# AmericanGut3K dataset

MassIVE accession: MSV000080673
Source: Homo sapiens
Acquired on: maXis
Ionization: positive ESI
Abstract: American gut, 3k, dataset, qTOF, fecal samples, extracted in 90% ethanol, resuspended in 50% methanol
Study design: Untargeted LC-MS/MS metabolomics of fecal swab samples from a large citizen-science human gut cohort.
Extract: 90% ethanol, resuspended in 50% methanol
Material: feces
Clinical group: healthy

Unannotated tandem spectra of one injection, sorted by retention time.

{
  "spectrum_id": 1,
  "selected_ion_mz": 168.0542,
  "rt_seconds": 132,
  "ions": {"168.0544": 999,"139.0516": 221,"126.0430": 128,"155.0419": 42,"147.0404": 37,"125.9885": 37,"135.0545": 26,"145.0198": 23,"141.0566": 21,"149.9767": 21,"133.0150": 20,"151.0931": 20,"146.0409": 19,"89.0622": 18}
}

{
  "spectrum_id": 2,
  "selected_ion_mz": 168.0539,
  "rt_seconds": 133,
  "ions": {"168.0541": 999,"139.0509": 222,"126.0419": 111,"148.0574": 92,"146.0405": 73,"84.9593": 42,"114.9702": 27,"98.9711": 21,"135.0440": 18,"140.0500": 18,"79.0527": 17,"100.9906": 16,"108.0328": 16,"125.9854": 14}
}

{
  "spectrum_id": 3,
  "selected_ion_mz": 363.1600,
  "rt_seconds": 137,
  "ions": {"363.1624": 999,"258.0756": 101,"327.6632": 101,"172.9925": 98,"218.0571": 98,"206.9186": 93,"162.0275": 90,"156.0611": 87,"209.2512": 87,"361.2402": 87,"189.0750": 85,"296.1461": 85,"347.1645": 85,"194.0214": 82}
}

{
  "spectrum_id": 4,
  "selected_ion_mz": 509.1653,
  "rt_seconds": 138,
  "ions": {"509.1628": 999,"187.1107": 63,"507.2708": 62,"176.0915": 60,"507.0812": 60,"255.0397": 56,"172.0480": 51,"207.9513": 50,"507.0061": 46,"200.1309": 45,"135.0160": 42,"164.9879": 40,"216.0091": 40,"275.1005": 40}
}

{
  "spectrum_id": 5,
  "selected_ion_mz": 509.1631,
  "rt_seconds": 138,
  "ions": {"509.1686": 999,"495.2229": 173,"507.1884": 96,"328.2053": 79,"375.1949": 77,"127.0371": 64,"269.1086": 64,"124.9862": 56,"185.1365": 54,"211.0644": 53,"198.0844": 51,"309.0653": 51,"415.1458": 51,"246.0314": 49}
}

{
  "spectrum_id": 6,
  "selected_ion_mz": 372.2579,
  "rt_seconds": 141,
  "ions": {"327.2013": 999,"372.2629": 764,"89.0585": 316,"177.1098": 232,"328.2041": 190,"133.0868": 155,"337.1444": 155,"324.1869": 151,"175.0509": 148,"351.1515": 148,"370.1505": 148,"352.1700": 129,"148.0706": 119,"183.0869": 116}
}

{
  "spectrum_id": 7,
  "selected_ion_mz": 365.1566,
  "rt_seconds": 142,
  "ions": {"363.1626": 999,"365.1579": 203,"305.1568": 136,"306.1632": 19}
}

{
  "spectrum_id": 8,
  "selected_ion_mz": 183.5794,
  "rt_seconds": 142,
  "ions": {"161.0651": 999,"139.0510": 879,"145.0167": 305,"163.0267": 173,"164.0386": 72,"140.0521": 58,"126.0460": 56,"139.1259": 55,"160.0391": 55,"149.0587": 48,"162.0598": 46,"97.9688": 45,"163.0597": 44,"144.9840": 39}
}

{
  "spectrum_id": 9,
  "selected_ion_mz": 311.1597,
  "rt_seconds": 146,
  "ions": {"311.1633": 999,"309.1798": 465,"211.1054": 157,"209.1290": 70,"309.1342": 70,"175.1012": 64,"236.0920": 59,"292.1595": 57,"178.0948": 54,"221.1422": 54,"137.0202": 52,"145.0188": 52,"196.0939": 52,"111.0856": 49}
}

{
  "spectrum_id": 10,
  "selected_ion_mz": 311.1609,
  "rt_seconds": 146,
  "ions": {"311.1608": 999,"309.1789": 228,"293.1413": 160,"225.0357": 66,"309.1218": 66,"148.0767": 58,"202.0009": 54,"111.0568": 53,"136.1146": 50,"222.0919": 50,"175.0882": 48,"91.0561": 47,"214.0853": 44,"149.0697": 43}
}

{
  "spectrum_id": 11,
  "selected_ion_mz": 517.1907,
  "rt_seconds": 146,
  "ions": {"437.2361": 999,"438.2418": 227,"497.6765": 85,"469.1240": 77,"439.2098": 75,"161.0502": 73,"159.1192": 71,"324.1426": 71,"501.2650": 71,"305.0994": 67,"402.1538": 67,"136.9258": 63,"269.1400": 63,"385.2440": 63}
}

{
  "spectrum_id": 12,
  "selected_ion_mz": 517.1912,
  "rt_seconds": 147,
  "ions": {"437.2329": 999,"438.2413": 176,"384.0747": 106,"171.1085": 69,"169.0183": 67,"250.1197": 67,"484.2133": 67,"201.0825": 64,"437.9602": 64,"176.0857": 62,"123.0137": 60,"264.8495": 60,"237.1274": 58,"338.9502": 58}
}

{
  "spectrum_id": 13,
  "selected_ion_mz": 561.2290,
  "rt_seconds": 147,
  "ions": {"561.2289": 999,"481.2565": 386,"482.2670": 228,"463.2451": 175,"543.1992": 119,"438.2387": 111,"261.1325": 97,"300.1776": 97,"225.0806": 94,"298.0496": 94,"195.1216": 92,"290.0853": 89,"357.1479": 89,"375.1874": 86}
}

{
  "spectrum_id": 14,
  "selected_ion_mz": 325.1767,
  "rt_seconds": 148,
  "ions": {"325.1747": 999,"225.1267": 100,"182.0491": 76,"207.1098": 69,"125.0670": 54,"80.9005": 44,"299.0650": 39,"81.0678": 38,"287.0929": 35,"177.0259": 34,"190.0881": 33,"87.0782": 32,"227.1272": 32,"189.0919": 31}
}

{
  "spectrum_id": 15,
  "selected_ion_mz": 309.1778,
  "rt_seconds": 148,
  "ions": {"309.1802": 999,"209.1286": 210,"307.0916": 172,"149.0488": 134,"103.0372": 126,"307.1623": 105,"138.0369": 99,"150.0165": 93,"152.0369": 93,"169.0957": 93,"232.9758": 93,"214.0167": 88,"252.0394": 88,"123.0856": 85}
}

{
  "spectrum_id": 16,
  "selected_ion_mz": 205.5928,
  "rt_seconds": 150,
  "ions": {"183.0774": 999,"161.0650": 927,"139.0522": 420,"189.0425": 335,"163.0274": 324,"145.0152": 186,"152.0610": 124,"126.0412": 69,"187.0268": 69,"148.0571": 68,"190.0483": 66,"143.0000": 60,"191.0421": 52,"162.0586": 51}
}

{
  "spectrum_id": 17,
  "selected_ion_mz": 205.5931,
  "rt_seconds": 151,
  "ions": {"183.0786": 999,"161.0653": 939,"163.0274": 445,"145.0158": 344,"189.0443": 302,"139.0529": 282,"113.0355": 82,"181.0384": 74,"143.0002": 72,"126.0467": 70,"119.0003": 54,"174.0682": 48,"160.0441": 47,"183.9379": 45}
}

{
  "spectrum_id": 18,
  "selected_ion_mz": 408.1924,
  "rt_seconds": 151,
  "ions": {"408.1916": 999,"349.1830": 676,"350.1860": 106}
}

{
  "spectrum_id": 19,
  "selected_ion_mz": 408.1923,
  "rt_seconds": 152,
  "ions": {"408.1919": 999,"349.1833": 602,"350.1881": 95}
}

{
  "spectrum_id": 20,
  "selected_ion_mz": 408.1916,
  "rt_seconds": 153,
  "ions": {"408.1915": 999,"349.1838": 484,"350.1883": 105,"351.1838": 28}
}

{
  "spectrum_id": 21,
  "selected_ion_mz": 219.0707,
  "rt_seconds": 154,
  "ions": {"219.0709": 999,"190.0717": 218,"168.0549": 216,"146.0422": 185,"161.0682": 179,"126.0460": 142,"139.0468": 132,"152.0571": 112,"175.0165": 75,"189.0495": 75,"101.0299": 69,"133.0390": 63,"182.0591": 63,"119.0876": 61}
}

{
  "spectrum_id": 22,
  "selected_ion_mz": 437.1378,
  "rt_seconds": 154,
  "ions": {"437.1375": 999,"435.2169": 302,"379.1294": 134,"182.0823": 73,"221.0652": 64,"428.1906": 61,"380.1335": 45,"192.9981": 41,"268.0066": 40,"163.9849": 36,"220.1372": 36,"216.1077": 35,"217.1060": 34,"227.2008": 32}
}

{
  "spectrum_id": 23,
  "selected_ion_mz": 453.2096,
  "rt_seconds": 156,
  "ions": {"453.2106": 999,"451.2092": 124,"450.2309": 18,"405.0916": 16,"271.0824": 12,"207.0569": 11,"229.1231": 11,"415.2614": 11,"83.0449": 11,"238.0863": 11,"146.0340": 10,"327.2100": 10,"340.1496": 10,"329.0292": 10}
}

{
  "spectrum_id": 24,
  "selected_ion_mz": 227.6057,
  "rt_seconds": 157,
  "ions": {"205.0912": 999,"183.0774": 567,"161.0647": 493,"189.0438": 356,"145.0187": 305,"163.0271": 293,"207.0539": 229,"196.0865": 143,"139.0506": 115,"218.1017": 75,"181.0374": 62,"152.0564": 58,"160.0549": 51,"163.0584": 45}
}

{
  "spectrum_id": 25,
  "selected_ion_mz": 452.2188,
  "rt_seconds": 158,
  "ions": {"452.2186": 999,"393.2095": 583,"394.2121": 81}
}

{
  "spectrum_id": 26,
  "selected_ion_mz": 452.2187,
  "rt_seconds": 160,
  "ions": {"452.2182": 999,"393.2098": 576,"394.2122": 101}
}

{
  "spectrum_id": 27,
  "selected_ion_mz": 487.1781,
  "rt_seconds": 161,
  "ions": {"487.1761": 999,"429.1706": 314,"423.2249": 151,"485.2265": 82,"467.2220": 77,"430.1602": 64,"424.2303": 53,"266.1132": 52,"295.1530": 45,"181.1095": 36,"341.6799": 32,"460.1201": 32,"177.1204": 31,"234.0856": 30}
}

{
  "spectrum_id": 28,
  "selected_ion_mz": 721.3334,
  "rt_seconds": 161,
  "ions": {"721.3354": 999,"525.2866": 149,"331.1665": 128,"323.0873": 123,"644.0052": 98,"439.1754": 95,"483.1857": 93,"305.1576": 91,"701.3503": 91,"437.2437": 79,"648.8241": 79,"313.1255": 77,"330.1398": 77,"317.1533": 75}
}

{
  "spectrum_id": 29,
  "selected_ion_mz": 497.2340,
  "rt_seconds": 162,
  "ions": {"497.2351": 999,"495.2414": 116,"265.1044": 32,"266.1066": 19,"267.1170": 17,"265.2913": 14,"89.0611": 12,"360.1782": 12,"161.0581": 12,"294.1521": 12,"438.1740": 12,"141.0993": 11,"347.1938": 11,"267.0932": 11}
}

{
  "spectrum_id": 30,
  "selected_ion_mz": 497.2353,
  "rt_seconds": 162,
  "ions": {"497.2362": 999,"495.2402": 73,"279.0782": 10,"87.0415": 9,"189.0466": 7,"375.1161": 7,"219.0033": 7,"146.1655": 7,"389.1962": 6,"169.0883": 6,"276.1598": 6,"365.1483": 6,"395.6879": 6,"166.0963": 6}
}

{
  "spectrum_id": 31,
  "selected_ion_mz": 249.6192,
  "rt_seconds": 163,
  "ions": {"227.1040": 999,"161.0653": 534,"233.0693": 529,"189.0442": 519,"205.0918": 490,"145.0169": 452,"207.0531": 430,"183.0772": 306,"174.0715": 194,"163.0276": 180,"139.0511": 167,"196.0866": 101,"152.0611": 85,"228.1061": 84}
}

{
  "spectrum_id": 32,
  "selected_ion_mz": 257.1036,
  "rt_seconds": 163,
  "ions": {"257.1027": 999,"205.0158": 257,"147.0370": 254,"160.0449": 204,"182.0567": 199,"138.0335": 192,"249.0424": 188,"223.0287": 109,"135.0319": 98,"178.9990": 94,"248.0468": 77,"183.0594": 65,"203.0002": 65,"204.0032": 59}
}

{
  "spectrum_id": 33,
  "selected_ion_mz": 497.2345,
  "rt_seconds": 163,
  "ions": {"495.2420": 999,"497.2357": 738,"437.2357": 119,"438.2391": 39}
}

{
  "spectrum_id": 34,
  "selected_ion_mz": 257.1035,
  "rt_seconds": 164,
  "ions": {"257.1038": 999,"147.0374": 266,"182.0606": 258,"205.0149": 244,"204.0723": 229,"160.0454": 223,"159.0505": 199,"138.0326": 192,"249.0455": 189,"178.9997": 182,"89.0595": 115,"234.0596": 90,"163.0275": 84,"134.9722": 76}
}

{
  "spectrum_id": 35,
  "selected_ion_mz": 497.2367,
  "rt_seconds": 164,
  "ions": {"495.2409": 999,"497.2385": 139,"437.2371": 126,"438.2397": 36}
}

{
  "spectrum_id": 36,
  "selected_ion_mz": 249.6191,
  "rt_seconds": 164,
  "ions": {"227.1050": 999,"207.0562": 355,"233.0701": 345,"183.0770": 294,"205.0897": 251,"189.0431": 239,"163.0269": 233,"161.0658": 151,"145.0173": 139,"126.0435": 106,"174.0724": 101,"152.0583": 93,"139.0517": 86,"228.1059": 83}
}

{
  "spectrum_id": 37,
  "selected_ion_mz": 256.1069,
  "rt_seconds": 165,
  "ions": {"256.1088": 999,"161.0660": 231,"227.1050": 179,"205.0935": 147,"174.0727": 117,"183.0799": 117,"145.0176": 110,"207.0517": 102,"139.0506": 98,"152.0587": 95,"168.0530": 92,"160.0464": 88,"159.0497": 85,"203.0743": 82}
}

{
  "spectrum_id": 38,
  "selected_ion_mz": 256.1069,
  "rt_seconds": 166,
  "ions": {"256.1047": 999,"227.1064": 415,"161.0653": 354,"159.0500": 224,"174.0748": 145,"183.0791": 145,"139.0490": 128,"205.0915": 128,"146.0402": 113,"148.0624": 106,"147.0373": 91,"192.8401": 85,"187.1156": 82,"138.0334": 78}
}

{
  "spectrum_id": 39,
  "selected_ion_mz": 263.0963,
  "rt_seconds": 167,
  "ions": {"263.0956": 999,"146.0430": 220,"203.0768": 171,"161.0670": 153,"168.0537": 152,"181.0608": 126,"212.0816": 120,"234.1033": 111,"159.0481": 108,"225.0883": 104,"103.0389": 86,"155.0458": 75,"190.0697": 69,"233.0693": 61}
}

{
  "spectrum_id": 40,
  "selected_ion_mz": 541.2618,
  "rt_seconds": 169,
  "ions": {"541.2614": 999,"539.2635": 100,"481.2640": 17,"498.2391": 9,"233.0692": 8,"409.1768": 8,"205.0089": 7,"257.0964": 7,"277.0996": 7,"504.5847": 6,"189.0399": 6,"251.3180": 6,"208.7678": 6,"426.1538": 6}
}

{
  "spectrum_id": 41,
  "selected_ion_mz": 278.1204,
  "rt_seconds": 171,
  "ions": {"278.1211": 999,"146.0411": 155,"147.0386": 104,"168.0550": 101,"174.0730": 97,"205.0938": 95,"181.0637": 94,"234.0940": 88,"86.0967": 86,"176.9823": 83,"103.0389": 80,"203.0664": 77,"159.0480": 76,"188.1040": 74}
}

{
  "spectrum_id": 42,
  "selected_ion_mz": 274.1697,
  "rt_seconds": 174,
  "ions": {"89.0592": 999,"133.0852": 722,"102.0678": 287,"177.1114": 266,"155.0990": 176,"80.0533": 132,"146.0985": 70,"168.1059": 70,"274.1666": 65,"142.0952": 53,"265.1642": 51,"217.0899": 45,"152.0739": 41,"137.0613": 38}
}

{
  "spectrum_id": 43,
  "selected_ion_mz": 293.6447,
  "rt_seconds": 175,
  "ions": {"271.1307": 999,"233.0708": 340,"189.0443": 299,"277.0960": 299,"249.1167": 281,"207.0560": 232,"205.0909": 186,"251.0792": 171,"183.0771": 170,"218.0996": 169,"145.0171": 152,"196.0858": 113,"240.1145": 113,"163.0271": 110}
}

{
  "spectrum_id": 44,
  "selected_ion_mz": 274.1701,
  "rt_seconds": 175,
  "ions": {"89.0602": 999,"133.0864": 738,"177.1110": 292,"102.0697": 260,"155.0988": 180,"80.0554": 167,"146.0930": 149,"111.0728": 125,"178.1125": 75,"124.0820": 66,"266.1726": 64,"199.1255": 63,"274.1679": 56,"91.0626": 50}
}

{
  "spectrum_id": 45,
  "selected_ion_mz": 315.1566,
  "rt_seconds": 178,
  "ions": {"315.1571": 999,"293.1433": 133,"233.0695": 107,"189.0440": 81,"277.0959": 59,"145.0170": 51,"251.0809": 51,"89.0597": 36,"271.1279": 35,"207.0528": 32,"163.0281": 28,"174.0734": 27,"196.0866": 26,"218.0981": 25}
}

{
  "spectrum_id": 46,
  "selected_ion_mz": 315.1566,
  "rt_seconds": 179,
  "ions": {"315.1568": 999,"293.1443": 112,"233.0694": 76,"277.0957": 54,"251.0780": 51,"189.0429": 51,"207.0538": 42,"218.0985": 36,"196.0878": 33,"240.1124": 30,"145.0184": 29,"174.0743": 25,"183.0771": 24,"133.0852": 20}
}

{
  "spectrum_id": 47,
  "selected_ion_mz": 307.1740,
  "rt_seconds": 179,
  "ions": {"89.0600": 999,"144.0756": 718,"133.0875": 659,"166.0872": 577,"177.1107": 417,"122.0612": 210,"188.1028": 140,"124.0779": 123,"131.0632": 123,"134.0911": 109,"173.0769": 107,"261.1227": 103,"277.9598": 87,"217.1051": 85}
}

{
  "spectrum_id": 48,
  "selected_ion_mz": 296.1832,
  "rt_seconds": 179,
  "ions": {"133.0858": 999,"89.0589": 834,"177.1124": 440,"102.0667": 288,"155.0984": 278,"124.0805": 277,"80.0544": 232,"111.0738": 110,"146.0944": 90,"134.0891": 86,"90.0625": 52,"221.1381": 52,"87.0429": 49,"164.1044": 34}
}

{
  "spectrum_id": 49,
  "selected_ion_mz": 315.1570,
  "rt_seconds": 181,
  "ions": {"315.1573": 999,"293.1447": 123,"233.0703": 92,"251.0794": 91,"189.0457": 81,"277.0956": 66,"144.0784": 35,"161.0671": 35,"196.0934": 35,"271.1271": 34,"163.0291": 31,"259.0832": 31,"249.1144": 30,"183.0793": 29}
}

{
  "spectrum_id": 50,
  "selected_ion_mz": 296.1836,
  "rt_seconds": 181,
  "ions": {"89.0587": 999,"133.0859": 871,"80.0547": 220,"177.1099": 161,"221.1365": 140,"124.0828": 119,"102.0687": 103,"149.0251": 79,"82.8918": 70,"155.0971": 61,"178.0502": 58,"280.0907": 56,"211.9069": 54,"90.0648": 51}
}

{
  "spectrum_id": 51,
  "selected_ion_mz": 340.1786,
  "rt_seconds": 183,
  "ions": {"340.1785": 999,"338.1733": 47,"89.0595": 25,"329.6927": 18,"144.0771": 15,"337.6755": 13,"133.0839": 12,"166.0885": 12,"177.1118": 11,"188.1040": 9,"190.0489": 6,"337.1750": 5,"330.1873": 5}
}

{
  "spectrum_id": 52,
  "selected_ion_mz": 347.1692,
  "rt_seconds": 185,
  "ions": {"347.1673": 999,"89.0595": 206,"133.0828": 122,"226.0882": 58,"204.0657": 57,"345.1451": 53,"177.1086": 52,"102.0671": 50,"233.0671": 47,"151.0955": 46,"205.0091": 43,"340.2134": 43,"249.0443": 37,"270.1121": 37}
}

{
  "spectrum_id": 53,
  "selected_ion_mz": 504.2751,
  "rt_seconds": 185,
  "ions": {"89.0589": 999,"133.0859": 963,"135.0197": 354,"177.1108": 354,"165.0696": 233,"153.0273": 218,"221.1417": 218,"179.0479": 185,"244.1153": 185,"156.0669": 176,"286.1296": 164,"493.7575": 164,"178.0940": 151,"234.1868": 139}
}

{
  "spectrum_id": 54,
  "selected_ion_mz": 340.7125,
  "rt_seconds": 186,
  "ions": {"89.0594": 999,"133.0852": 691,"177.1118": 346,"155.0991": 278,"124.0809": 220,"102.0666": 195,"80.0544": 139,"221.1390": 89,"146.0942": 87,"87.0427": 86,"134.0892": 65,"199.1263": 57,"111.0721": 49,"90.0624": 33}
}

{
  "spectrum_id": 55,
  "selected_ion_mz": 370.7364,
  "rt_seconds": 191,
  "ions": {"89.0588": 999,"133.0855": 919,"177.1116": 580,"221.1389": 244,"80.0548": 201,"155.0986": 190,"144.0759": 165,"199.1279": 130,"102.0671": 128,"362.2237": 114,"166.0925": 96,"124.0808": 96,"188.1058": 67,"362.7222": 55}
}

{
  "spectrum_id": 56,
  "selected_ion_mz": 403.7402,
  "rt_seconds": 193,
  "ions": {"89.0593": 999,"133.0851": 873,"188.1034": 493,"395.2268": 439,"166.0899": 434,"177.1106": 402,"210.1160": 333,"144.0773": 272,"232.1283": 223,"395.7311": 188,"221.1384": 184,"384.2364": 181,"384.7393": 113,"254.1433": 102}
}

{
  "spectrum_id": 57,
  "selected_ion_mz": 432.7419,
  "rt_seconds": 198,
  "ions": {"133.0842": 999,"89.0595": 728,"103.0377": 709,"188.1011": 676,"217.1068": 657,"177.1121": 533,"166.0900": 490,"424.2276": 438,"430.3320": 428,"261.1334": 338,"265.1559": 323,"276.1510": 323,"173.0787": 319,"87.0433": 300}
}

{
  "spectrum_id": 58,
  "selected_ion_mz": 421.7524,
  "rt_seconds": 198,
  "ions": {"133.0851": 999,"420.2493": 815,"89.0584": 642,"177.1115": 558,"103.0403": 415,"406.2492": 362,"194.1057": 346,"249.1589": 295,"221.1401": 262,"199.1301": 253,"295.1671": 247,"188.0982": 198,"144.0792": 193,"265.1622": 163}
}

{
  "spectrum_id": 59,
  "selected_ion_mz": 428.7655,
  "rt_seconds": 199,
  "ions": {"89.0589": 999,"133.0862": 920,"177.1115": 543,"221.1377": 232,"155.0997": 220,"102.0678": 180,"124.0809": 164,"199.1240": 127,"80.0553": 120,"90.0629": 97,"146.0944": 90,"175.0978": 85,"87.0422": 80,"265.1642": 64}
}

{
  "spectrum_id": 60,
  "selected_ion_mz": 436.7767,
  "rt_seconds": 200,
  "ions": {"89.0588": 999,"133.0844": 829,"177.1117": 629,"221.1405": 302,"428.2622": 220,"188.1018": 202,"155.0997": 180,"199.1253": 158,"103.0406": 157,"87.0438": 125,"144.0752": 117,"124.0807": 108,"102.0676": 90,"166.0906": 90}
}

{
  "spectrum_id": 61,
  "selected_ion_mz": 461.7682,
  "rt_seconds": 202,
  "ions": {"89.0589": 999,"133.0855": 833,"177.1127": 345,"166.0898": 335,"188.1041": 157,"210.1170": 152,"87.0429": 139,"221.1359": 135,"232.1322": 122,"144.0756": 111,"134.0865": 95,"243.1515": 78,"102.0689": 67,"459.2859": 66}
}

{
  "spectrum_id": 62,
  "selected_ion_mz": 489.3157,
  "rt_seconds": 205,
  "ions": {"89.0596": 999,"133.0864": 766,"483.2777": 535,"177.1123": 491,"144.0778": 334,"487.2628": 277,"166.0903": 265,"480.8021": 265,"483.7812": 250,"221.1390": 196,"487.7624": 196,"188.1024": 175,"210.1189": 151,"232.1270": 124}
}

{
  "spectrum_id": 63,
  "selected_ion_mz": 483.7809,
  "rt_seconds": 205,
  "ions": {"89.0592": 999,"133.0852": 970,"177.1118": 463,"221.1388": 348,"166.0895": 332,"144.0773": 305,"188.1022": 256,"210.1169": 157,"232.1303": 145,"199.1236": 142,"87.0433": 138,"243.1516": 118,"131.0710": 116,"155.0980": 98}
}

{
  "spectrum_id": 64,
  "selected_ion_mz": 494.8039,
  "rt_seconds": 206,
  "ions": {"133.0847": 999,"89.0594": 854,"177.1113": 438,"221.1413": 180,"243.1526": 178,"146.0945": 143,"155.0994": 140,"134.0901": 131,"199.1227": 120,"124.0816": 91,"80.0553": 89,"102.0681": 89,"87.0431": 84,"265.1634": 82}
}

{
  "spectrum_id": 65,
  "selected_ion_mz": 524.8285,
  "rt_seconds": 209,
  "ions": {"133.0853": 999,"89.0589": 972,"177.1119": 605,"523.2731": 472,"221.1388": 296,"166.0896": 193,"144.0777": 182,"199.1245": 168,"188.1015": 154,"243.1527": 147,"309.1907": 124,"524.8284": 116,"232.1285": 114,"265.1642": 110}
}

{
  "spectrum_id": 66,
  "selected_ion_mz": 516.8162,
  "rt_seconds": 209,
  "ions": {"133.0857": 999,"89.0589": 603,"177.1126": 393,"221.1384": 264,"155.0992": 229,"199.1260": 206,"124.0812": 192,"102.0676": 178,"243.1509": 108,"265.1646": 104,"87.0432": 92,"131.0685": 89,"80.0535": 86,"166.0887": 81}
}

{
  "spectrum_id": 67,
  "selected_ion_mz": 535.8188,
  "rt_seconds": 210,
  "ions": {"89.0597": 999,"133.0849": 771,"527.3036": 641,"177.1125": 460,"221.1389": 459,"535.8193": 448,"527.8080": 438,"144.0745": 258,"525.3290": 249,"166.0896": 230,"232.1298": 227,"524.8269": 218,"254.1436": 190,"188.1065": 144}
}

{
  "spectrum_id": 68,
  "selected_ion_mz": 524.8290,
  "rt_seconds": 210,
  "ions": {"133.0857": 999,"89.0589": 792,"177.1111": 537,"523.2737": 376,"166.0891": 302,"221.1397": 269,"144.0773": 238,"199.1246": 218,"188.1048": 125,"243.1517": 124,"210.1146": 116,"265.1655": 109,"124.0803": 105,"134.0888": 80}
}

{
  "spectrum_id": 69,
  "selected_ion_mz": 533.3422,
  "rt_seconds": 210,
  "ions": {"133.0856": 999,"89.0607": 861,"177.1115": 796,"188.1040": 391,"527.3039": 383,"232.1291": 379,"531.2875": 324,"524.8275": 313,"525.3377": 268,"221.1405": 237,"210.1165": 228,"254.1426": 197,"178.1136": 181,"243.1517": 178}
}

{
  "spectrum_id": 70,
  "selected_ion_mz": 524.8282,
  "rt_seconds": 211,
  "ions": {"133.0855": 999,"89.0588": 834,"177.1137": 598,"221.1386": 414,"103.0397": 271,"523.2707": 213,"232.1296": 211,"199.1255": 201,"243.1536": 169,"188.1012": 165,"80.0543": 129,"134.0908": 111,"524.8229": 93,"206.1154": 86}
}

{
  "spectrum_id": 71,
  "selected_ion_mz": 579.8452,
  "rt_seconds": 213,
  "ions": {"579.8473": 999,"133.0843": 843,"571.3339": 735,"177.1129": 458,"89.0594": 431,"571.8373": 355,"568.8562": 300,"188.1052": 273,"254.1431": 229,"144.0747": 183,"572.3377": 151,"569.3602": 146,"232.1304": 145,"221.1387": 145}
}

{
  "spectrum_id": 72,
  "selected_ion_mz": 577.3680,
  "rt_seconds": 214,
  "ions": {"89.0586": 999,"177.1113": 896,"133.0860": 738,"571.3269": 496,"568.8537": 378,"569.3635": 355,"577.3703": 346,"221.1366": 344,"254.1453": 317,"276.1562": 312,"560.3459": 282,"144.0780": 276,"575.2959": 269,"166.0935": 253}
}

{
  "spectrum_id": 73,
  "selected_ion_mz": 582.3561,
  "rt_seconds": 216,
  "ions": {"133.0853": 999,"89.0591": 654,"177.1117": 494,"221.1378": 322,"199.1272": 234,"155.0988": 169,"124.0807": 158,"579.3479": 140,"243.1531": 129,"102.0677": 126,"265.1605": 126,"309.1873": 103,"579.8463": 98,"134.0880": 85}
}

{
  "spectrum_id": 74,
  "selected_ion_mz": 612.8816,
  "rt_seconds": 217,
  "ions": {"89.0583": 999,"611.3287": 855,"133.0850": 788,"177.1131": 586,"468.2493": 500,"593.3295": 381,"265.1678": 220,"243.1509": 157,"210.1173": 148,"221.1334": 136,"594.3387": 127,"199.1236": 110,"449.2280": 110,"549.3212": 108}
}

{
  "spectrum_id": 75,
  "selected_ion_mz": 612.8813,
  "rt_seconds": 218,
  "ions": {"89.0596": 999,"133.0864": 749,"611.3318": 552,"221.1395": 446,"177.1095": 335,"468.2469": 279,"593.3318": 249,"166.0883": 190,"344.1738": 177,"612.8776": 170,"295.6919": 156,"604.8740": 112,"87.0416": 111,"610.3668": 110}
}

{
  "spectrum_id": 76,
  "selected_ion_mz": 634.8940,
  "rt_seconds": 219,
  "ions": {"133.0844": 999,"89.0589": 784,"633.3361": 754,"177.1117": 487,"221.1382": 344,"243.1501": 219,"199.1249": 182,"317.7002": 179,"287.1786": 158,"631.3646": 156,"102.0685": 155,"634.8916": 155,"87.0468": 141,"626.4034": 135}
}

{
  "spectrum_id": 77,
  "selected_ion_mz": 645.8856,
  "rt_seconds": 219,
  "ions": {"645.8779": 999,"89.0589": 619,"133.0850": 611,"177.1087": 381,"637.3717": 365,"643.4001": 295,"637.8718": 238,"644.0081": 187,"265.1642": 180,"634.8889": 174,"87.0430": 170,"635.9025": 168,"643.9094": 164,"638.3780": 152}
}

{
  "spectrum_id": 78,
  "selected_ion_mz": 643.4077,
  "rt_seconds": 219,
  "ions": {"133.0849": 999,"643.4077": 717,"89.0585": 649,"637.3698": 487,"177.1102": 422,"635.4008": 401,"634.8962": 379,"166.0898": 334,"221.1383": 327,"641.3525": 271,"276.1564": 207,"87.0410": 205,"102.0704": 205,"638.3762": 205}
}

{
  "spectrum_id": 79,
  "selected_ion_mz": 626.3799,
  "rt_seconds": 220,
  "ions": {"623.0323": 999,"624.0344": 353,"89.0590": 282,"177.1098": 161,"133.0865": 149,"541.0162": 71,"221.1390": 66,"199.1267": 64,"243.1518": 64,"622.0347": 61,"87.0426": 59,"245.9393": 51,"90.0640": 50,"623.8821": 50}
}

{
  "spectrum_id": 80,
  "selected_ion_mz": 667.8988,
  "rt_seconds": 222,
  "ions": {"667.8987": 999,"89.0584": 984,"133.0862": 921,"665.4229": 581,"177.1134": 572,"665.9266": 289,"659.3906": 285,"243.1513": 257,"221.1412": 202,"124.0808": 159,"657.4005": 147,"87.0413": 144,"254.1427": 134,"287.1781": 128}
}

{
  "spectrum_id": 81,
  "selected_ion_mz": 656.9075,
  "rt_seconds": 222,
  "ions": {"133.0851": 999,"89.0598": 559,"177.1103": 361,"655.3573": 335,"103.0354": 227,"188.1016": 188,"221.1370": 177,"656.9133": 159,"276.1652": 114,"118.9774": 110,"232.1370": 110,"295.6859": 108,"648.3993": 103,"210.1145": 94}
}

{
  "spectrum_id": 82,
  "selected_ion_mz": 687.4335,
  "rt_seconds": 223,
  "ions": {"89.0589": 999,"133.0847": 815,"687.4332": 721,"177.1124": 468,"681.8940": 326,"679.4089": 281,"681.4010": 208,"175.0993": 190,"678.9178": 157,"684.3507": 139,"685.3425": 136,"684.8658": 127,"213.1210": 124,"629.3063": 124}
}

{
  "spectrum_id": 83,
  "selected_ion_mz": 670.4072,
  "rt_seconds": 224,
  "ions": {"89.0605": 999,"177.1117": 684,"133.0866": 664,"221.1394": 332,"199.1246": 294,"667.9026": 288,"102.0670": 261,"103.0375": 220,"668.3976": 217,"87.0432": 173,"168.1116": 147,"437.1916": 132,"640.6431": 123,"155.0768": 120}
}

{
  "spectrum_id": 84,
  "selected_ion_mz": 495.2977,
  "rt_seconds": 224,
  "ions": {"414.3366": 999,"396.3261": 580,"415.3393": 251,"495.2977": 156,"397.3293": 129,"416.3462": 46,"475.3632": 37,"474.3592": 34,"398.3335": 30,"381.2995": 13,"133.0859": 13,"368.3265": 10,"399.3120": 10}
}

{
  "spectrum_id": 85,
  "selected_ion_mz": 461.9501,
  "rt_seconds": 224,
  "ions": {"133.0862": 999,"89.0604": 659,"177.1134": 337,"80.0543": 234,"155.1004": 230,"221.1394": 205,"102.0678": 186,"124.0797": 159,"460.2520": 94,"168.1099": 85,"131.0676": 81,"87.0431": 78,"164.1123": 74,"175.0993": 73}
}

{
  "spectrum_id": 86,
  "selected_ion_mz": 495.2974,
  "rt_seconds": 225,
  "ions": {"414.3367": 999,"396.3254": 468,"415.3393": 301,"495.2966": 163,"397.3297": 135,"416.3466": 51,"133.0873": 30,"89.0589": 25,"380.2938": 24,"188.1052": 21,"461.2578": 21,"398.3319": 19,"474.3582": 18,"219.1172": 15}
}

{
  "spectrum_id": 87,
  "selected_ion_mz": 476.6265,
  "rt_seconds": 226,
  "ions": {"89.0592": 999,"133.0851": 928,"461.2502": 775,"177.1117": 647,"102.0680": 465,"221.1368": 318,"146.0942": 230,"188.0988": 197,"183.1180": 183,"99.0446": 176,"425.2261": 164,"124.0796": 155,"247.1691": 152,"462.2588": 152}
}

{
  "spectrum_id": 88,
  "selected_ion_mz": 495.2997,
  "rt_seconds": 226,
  "ions": {"414.3364": 999,"396.3255": 506,"495.2963": 231,"415.3372": 217,"397.3310": 196,"89.0591": 164,"133.0845": 117,"221.1375": 99,"461.2554": 82,"416.3443": 74,"479.2652": 59,"144.0768": 49,"474.3559": 41,"124.0809": 39}
}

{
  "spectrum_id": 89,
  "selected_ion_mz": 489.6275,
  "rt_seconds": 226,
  "ions": {"89.0610": 999,"133.0845": 806,"177.1127": 573,"396.3240": 491,"414.3414": 419,"102.0678": 395,"155.1035": 344,"80.0545": 270,"124.0789": 265,"188.1028": 250,"146.0921": 236,"221.1341": 200,"474.3667": 197,"437.2192": 183}
}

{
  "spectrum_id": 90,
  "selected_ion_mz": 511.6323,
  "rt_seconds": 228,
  "ions": {"89.0593": 999,"133.0836": 511,"155.0984": 431,"177.1116": 368,"215.1269": 368,"210.1170": 288,"146.0928": 273,"102.0682": 252,"144.0782": 197,"188.1044": 179,"221.1401": 169,"232.1282": 119,"254.1419": 117,"276.1396": 114}
}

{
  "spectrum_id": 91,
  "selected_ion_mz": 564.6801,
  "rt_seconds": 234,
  "ions": {"89.0589": 999,"177.1129": 725,"133.0862": 675,"131.0694": 369,"562.3424": 271,"563.0086": 255,"221.1364": 224,"80.0547": 205,"146.0933": 195,"103.0364": 189,"155.0966": 180,"265.1587": 180,"199.1232": 176,"254.0521": 176}
}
